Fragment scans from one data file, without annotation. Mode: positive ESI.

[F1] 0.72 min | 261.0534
m/z: 256.1753 Int.: 73
m/z: 261.0534 Int.: 100

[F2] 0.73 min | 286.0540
m/z: 278.0653 Int.: 12
m/z: 286.0540 Int.: 100

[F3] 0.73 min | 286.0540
m/z: 79.0217 Int.: 100
m/z: 106.9999 Int.: 16
m/z: 116.0051 Int.: 71
m/z: 125.0105 Int.: 13
m/z: 137.0599 Int.: 13
m/z: 146.0071 Int.: 26
m/z: 175.0260 Int.: 50
m/z: 176.9892 Int.: 12
m/z: 179.0215 Int.: 16
m/z: 195.0004 Int.: 14
m/z: 217.0453 Int.: 42
m/z: 271.0312 Int.: 13

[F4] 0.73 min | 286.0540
m/z: 79.0217 Int.: 100
m/z: 116.0050 Int.: 77
m/z: 146.0074 Int.: 20
m/z: 152.9893 Int.: 16
m/z: 175.0259 Int.: 48
m/z: 217.0452 Int.: 34

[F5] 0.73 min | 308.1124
m/z: 308.1124 Int.: 100

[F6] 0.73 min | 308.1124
m/z: 146.0600 Int.: 100

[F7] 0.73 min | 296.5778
m/z: 296.5779 Int.: 100

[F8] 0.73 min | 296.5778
m/z: 61.0112 Int.: 26
m/z: 79.0217 Int.: 100
m/z: 92.0286 Int.: 10
m/z: 218.9127 Int.: 23
m/z: 219.0704 Int.: 14
m/z: 236.9842 Int.: 54
m/z: 260.0441 Int.: 7

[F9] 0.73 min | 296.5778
m/z: 61.0114 Int.: 34
m/z: 79.0217 Int.: 100
m/z: 92.0279 Int.: 14
m/z: 218.9128 Int.: 33
m/z: 236.9840 Int.: 64

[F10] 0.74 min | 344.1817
m/z: 344.1817 Int.: 100

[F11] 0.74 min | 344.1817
m/z: 92.0278 Int.: 10
m/z: 238.1188 Int.: 9
m/z: 312.1548 Int.: 12
m/z: 344.1819 Int.: 100

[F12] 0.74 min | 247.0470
m/z: 247.0470 Int.: 100

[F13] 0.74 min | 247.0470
m/z: 79.0217 Int.: 4
m/z: 101.0034 Int.: 3
m/z: 143.0116 Int.: 4
m/z: 159.0067 Int.: 37
m/z: 168.9173 Int.: 4
m/z: 168.9909 Int.: 13
m/z: 186.9277 Int.: 23
m/z: 187.0016 Int.: 100

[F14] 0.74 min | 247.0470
m/z: 79.0216 Int.: 4
m/z: 92.0281 Int.: 3
m/z: 101.0032 Int.: 3
m/z: 143.0116 Int.: 3
m/z: 159.0067 Int.: 32
m/z: 168.9174 Int.: 4
m/z: 168.9912 Int.: 12
m/z: 171.9044 Int.: 2
m/z: 175.0267 Int.: 3
m/z: 186.9278 Int.: 22
m/z: 187.0015 Int.: 100

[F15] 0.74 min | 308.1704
m/z: 308.1704 Int.: 100

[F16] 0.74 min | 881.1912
m/z: 577.0942 Int.: 17
m/z: 578.0947 Int.: 7
m/z: 881.1912 Int.: 100

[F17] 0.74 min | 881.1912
m/z: 711.1286 Int.: 100

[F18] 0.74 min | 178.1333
m/z: 178.1333 Int.: 100

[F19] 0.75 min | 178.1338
m/z: 86.0040 Int.: 6
m/z: 101.0033 Int.: 80
m/z: 107.0000 Int.: 11
m/z: 108.9962 Int.: 11
m/z: 116.0052 Int.: 100
m/z: 117.0029 Int.: 38
m/z: 118.0015 Int.: 74
m/z: 125.0106 Int.: 15
m/z: 126.0082 Int.: 6
m/z: 127.0068 Int.: 10
m/z: 137.0016 Int.: 6
m/z: 146.0070 Int.: 17
m/z: 148.0033 Int.: 12
m/z: 178.1340 Int.: 59

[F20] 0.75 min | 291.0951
m/z: 291.0951 Int.: 100

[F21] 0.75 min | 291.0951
m/z: 79.0218 Int.: 9
m/z: 291.0956 Int.: 100

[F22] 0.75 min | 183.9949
m/z: 162.9731 Int.: 2
m/z: 176.0087 Int.: 100
m/z: 177.0063 Int.: 18
m/z: 178.0048 Int.: 3
m/z: 178.9455 Int.: 2
m/z: 179.0171 Int.: 31
m/z: 181.0129 Int.: 3
m/z: 183.9949 Int.: 20

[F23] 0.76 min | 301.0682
m/z: 176.0085 Int.: 100
m/z: 177.0061 Int.: 18
m/z: 179.0168 Int.: 27
m/z: 183.9946 Int.: 20
m/z: 184.9941 Int.: 7
m/z: 191.9773 Int.: 9
m/z: 219.0097 Int.: 9
m/z: 221.0054 Int.: 7
m/z: 228.9648 Int.: 8
m/z: 240.9871 Int.: 33
m/z: 247.0045 Int.: 6
m/z: 256.9594 Int.: 56
m/z: 258.9557 Int.: 6
m/z: 273.9622 Int.: 28

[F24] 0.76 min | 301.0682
m/z: 61.0113 Int.: 43
m/z: 62.0191 Int.: 89
m/z: 79.0215 Int.: 10
m/z: 98.9753 Int.: 13
m/z: 151.9585 Int.: 10
m/z: 176.9897 Int.: 10
m/z: 179.9541 Int.: 10
m/z: 180.9841 Int.: 21
m/z: 194.9994 Int.: 13
m/z: 209.0806 Int.: 17
m/z: 222.9106 Int.: 31
m/z: 223.0544 Int.: 16
m/z: 223.9433 Int.: 100
m/z: 241.9537 Int.: 24

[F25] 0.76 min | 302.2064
m/z: 55.9350 Int.: 5
m/z: 61.0112 Int.: 8
m/z: 62.0190 Int.: 80
m/z: 71.9297 Int.: 10
m/z: 72.9375 Int.: 4
m/z: 86.0966 Int.: 9
m/z: 90.9477 Int.: 5
m/z: 105.9167 Int.: 4
m/z: 134.9194 Int.: 5
m/z: 151.9585 Int.: 8
m/z: 161.9427 Int.: 10
m/z: 179.9534 Int.: 17
m/z: 223.9430 Int.: 100
m/z: 241.9534 Int.: 23

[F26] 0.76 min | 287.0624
m/z: 209.0481 Int.: 100
m/z: 248.0552 Int.: 67
m/z: 249.0536 Int.: 7
m/z: 287.0624 Int.: 57

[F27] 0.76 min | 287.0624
m/z: 79.0217 Int.: 50
m/z: 116.9857 Int.: 10
m/z: 121.0648 Int.: 98
m/z: 158.9966 Int.: 18
m/z: 176.9895 Int.: 22
m/z: 177.0075 Int.: 12
m/z: 179.0464 Int.: 100
m/z: 195.0001 Int.: 23
m/z: 209.0483 Int.: 85

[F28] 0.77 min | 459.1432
m/z: 79.0216 Int.: 70
m/z: 92.0290 Int.: 68
m/z: 327.0972 Int.: 65
m/z: 345.1083 Int.: 78
m/z: 363.1204 Int.: 100

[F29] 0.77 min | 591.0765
m/z: 288.0554 Int.: 30
m/z: 327.0627 Int.: 80
m/z: 328.0620 Int.: 15
m/z: 363.1185 Int.: 38
m/z: 364.1221 Int.: 8
m/z: 381.1299 Int.: 30
m/z: 441.1335 Int.: 97
m/z: 442.1365 Int.: 23
m/z: 459.1432 Int.: 100
m/z: 460.1466 Int.: 19
m/z: 461.1430 Int.: 6
m/z: 575.1037 Int.: 32
m/z: 576.1050 Int.: 7
m/z: 591.0765 Int.: 38

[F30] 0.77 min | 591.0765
m/z: 399.0276 Int.: 91
m/z: 417.0377 Int.: 89
m/z: 477.0408 Int.: 100

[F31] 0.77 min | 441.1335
m/z: 268.0613 Int.: 77
m/z: 288.0554 Int.: 31
m/z: 327.0627 Int.: 82
m/z: 328.0620 Int.: 16
m/z: 350.0656 Int.: 15
m/z: 363.1185 Int.: 39
m/z: 364.1221 Int.: 9
m/z: 381.1299 Int.: 31
m/z: 441.1335 Int.: 100

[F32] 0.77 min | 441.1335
m/z: 79.0217 Int.: 100
m/z: 309.0857 Int.: 20
m/z: 310.0712 Int.: 39
m/z: 327.0972 Int.: 35
m/z: 328.0820 Int.: 36
m/z: 345.1069 Int.: 79
m/z: 363.1180 Int.: 60

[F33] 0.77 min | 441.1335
m/z: 79.0217 Int.: 93
m/z: 345.1091 Int.: 100
m/z: 363.1199 Int.: 54

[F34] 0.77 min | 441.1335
m/z: 79.0217 Int.: 100
m/z: 92.0311 Int.: 72
m/z: 345.1084 Int.: 67

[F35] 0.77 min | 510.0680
m/z: 209.0481 Int.: 74
m/z: 241.0474 Int.: 8
m/z: 248.0552 Int.: 50
m/z: 249.0536 Int.: 5
m/z: 287.0624 Int.: 42
m/z: 288.0611 Int.: 5
m/z: 318.1547 Int.: 100
m/z: 319.1586 Int.: 15
m/z: 510.0680 Int.: 58

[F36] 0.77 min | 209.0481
m/z: 79.0214 Int.: 50
m/z: 92.0273 Int.: 23
m/z: 98.9756 Int.: 32
m/z: 121.0647 Int.: 100
m/z: 167.9539 Int.: 23
m/z: 179.0461 Int.: 76
m/z: 185.9651 Int.: 61
m/z: 194.9995 Int.: 25

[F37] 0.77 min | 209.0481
m/z: 79.0217 Int.: 62
m/z: 92.0258 Int.: 45
m/z: 98.9755 Int.: 35
m/z: 121.0649 Int.: 100
m/z: 179.0467 Int.: 90
m/z: 185.9647 Int.: 67

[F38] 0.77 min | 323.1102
m/z: 246.1700 Int.: 33
m/z: 323.1102 Int.: 100

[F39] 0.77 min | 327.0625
m/z: 79.0217 Int.: 100
m/z: 92.0296 Int.: 5
m/z: 188.9263 Int.: 5
m/z: 248.9296 Int.: 4

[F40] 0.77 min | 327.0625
m/z: 79.0217 Int.: 100
m/z: 92.0244 Int.: 6
m/z: 92.0309 Int.: 7
m/z: 188.9247 Int.: 7

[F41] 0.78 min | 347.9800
m/z: 347.9800 Int.: 100

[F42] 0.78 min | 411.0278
m/z: 213.0067 Int.: 83
m/z: 231.0167 Int.: 67
m/z: 273.0112 Int.: 100
m/z: 291.0204 Int.: 39
m/z: 333.0151 Int.: 54

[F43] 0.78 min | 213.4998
m/z: 199.0231 Int.: 18
m/z: 213.4998 Int.: 100

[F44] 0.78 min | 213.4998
m/z: 61.0114 Int.: 13
m/z: 62.9906 Int.: 7
m/z: 63.9983 Int.: 3
m/z: 78.0139 Int.: 24
m/z: 79.0217 Int.: 100
m/z: 121.0284 Int.: 75
m/z: 122.0317 Int.: 5
m/z: 150.9512 Int.: 17
m/z: 168.9615 Int.: 14
m/z: 181.9656 Int.: 6
m/z: 185.9648 Int.: 8
m/z: 197.9469 Int.: 8
m/z: 199.9259 Int.: 3
m/z: 199.9769 Int.: 5

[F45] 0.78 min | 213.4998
m/z: 61.0113 Int.: 13
m/z: 62.9906 Int.: 8
m/z: 78.0139 Int.: 23
m/z: 79.0217 Int.: 100
m/z: 92.0273 Int.: 4
m/z: 121.0284 Int.: 65
m/z: 122.0319 Int.: 3
m/z: 150.9510 Int.: 16
m/z: 151.9589 Int.: 5
m/z: 168.9618 Int.: 13
m/z: 181.9664 Int.: 4
m/z: 185.9644 Int.: 9
m/z: 197.9466 Int.: 7
m/z: 199.9771 Int.: 4

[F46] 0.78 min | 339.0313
m/z: 199.0231 Int.: 18
m/z: 212.5020 Int.: 5
m/z: 213.4998 Int.: 100
m/z: 214.4971 Int.: 13
m/z: 315.9697 Int.: 19
m/z: 339.0313 Int.: 51

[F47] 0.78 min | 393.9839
m/z: 213.4998 Int.: 92
m/z: 393.9839 Int.: 100

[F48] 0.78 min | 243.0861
m/z: 228.0392 Int.: 63
m/z: 243.0861 Int.: 100

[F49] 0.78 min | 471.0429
m/z: 283.0784 Int.: 51
m/z: 471.0432 Int.: 100

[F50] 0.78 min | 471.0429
m/z: 134.9560 Int.: 37
m/z: 150.9514 Int.: 48
m/z: 168.9617 Int.: 41
m/z: 182.9777 Int.: 62
m/z: 375.0199 Int.: 100
m/z: 393.0283 Int.: 93

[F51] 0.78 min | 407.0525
m/z: 92.0310 Int.: 24
m/z: 98.9840 Int.: 27
m/z: 134.9782 Int.: 47
m/z: 152.9891 Int.: 59
m/z: 172.9423 Int.: 34
m/z: 190.9530 Int.: 45
m/z: 232.9456 Int.: 100
m/z: 250.9565 Int.: 95
m/z: 269.0360 Int.: 40
m/z: 287.0465 Int.: 43
m/z: 329.0396 Int.: 78
m/z: 347.0493 Int.: 98

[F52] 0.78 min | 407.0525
m/z: 134.9785 Int.: 39
m/z: 152.9889 Int.: 45
m/z: 172.9425 Int.: 21
m/z: 232.9455 Int.: 83
m/z: 250.9565 Int.: 100
m/z: 269.0360 Int.: 24
m/z: 287.0456 Int.: 23
m/z: 329.0391 Int.: 78
m/z: 347.0494 Int.: 90

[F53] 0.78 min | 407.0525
m/z: 134.9784 Int.: 45
m/z: 152.9892 Int.: 54
m/z: 232.9449 Int.: 100
m/z: 250.9562 Int.: 83
m/z: 329.0395 Int.: 84
m/z: 347.0496 Int.: 88

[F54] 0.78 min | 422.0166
m/z: 150.9510 Int.: 100
m/z: 168.9618 Int.: 57
m/z: 248.9175 Int.: 91
m/z: 264.0469 Int.: 53
m/z: 282.0580 Int.: 32
m/z: 342.0608 Int.: 36
m/z: 344.0056 Int.: 49

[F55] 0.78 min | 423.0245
m/z: 92.0271 Int.: 22
m/z: 150.9507 Int.: 100
m/z: 168.9614 Int.: 76
m/z: 208.9924 Int.: 19
m/z: 248.9185 Int.: 57
m/z: 263.0397 Int.: 16
m/z: 345.0109 Int.: 65

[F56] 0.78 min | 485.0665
m/z: 407.0527 Int.: 100
m/z: 408.0566 Int.: 11
m/z: 409.0497 Int.: 15
m/z: 422.0167 Int.: 54
m/z: 423.0245 Int.: 60
m/z: 425.0227 Int.: 13
m/z: 485.0665 Int.: 53

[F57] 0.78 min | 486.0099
m/z: 121.0283 Int.: 23
m/z: 304.0023 Int.: 22
m/z: 347.9921 Int.: 45
m/z: 407.9960 Int.: 100

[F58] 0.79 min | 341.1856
m/z: 70.0655 Int.: 3
m/z: 92.0288 Int.: 3
m/z: 98.0601 Int.: 2
m/z: 108.0809 Int.: 4
m/z: 150.0911 Int.: 2
m/z: 160.0759 Int.: 4
m/z: 172.0751 Int.: 3
m/z: 184.0759 Int.: 2
m/z: 198.0912 Int.: 3
m/z: 226.1211 Int.: 3
m/z: 253.1328 Int.: 2
m/z: 295.1438 Int.: 3
m/z: 323.1757 Int.: 2
m/z: 341.1857 Int.: 100

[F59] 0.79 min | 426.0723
m/z: 79.0216 Int.: 100
m/z: 348.0588 Int.: 26
m/z: 357.0638 Int.: 26

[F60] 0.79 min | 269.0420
m/z: 250.5485 Int.: 4
m/z: 269.0421 Int.: 100
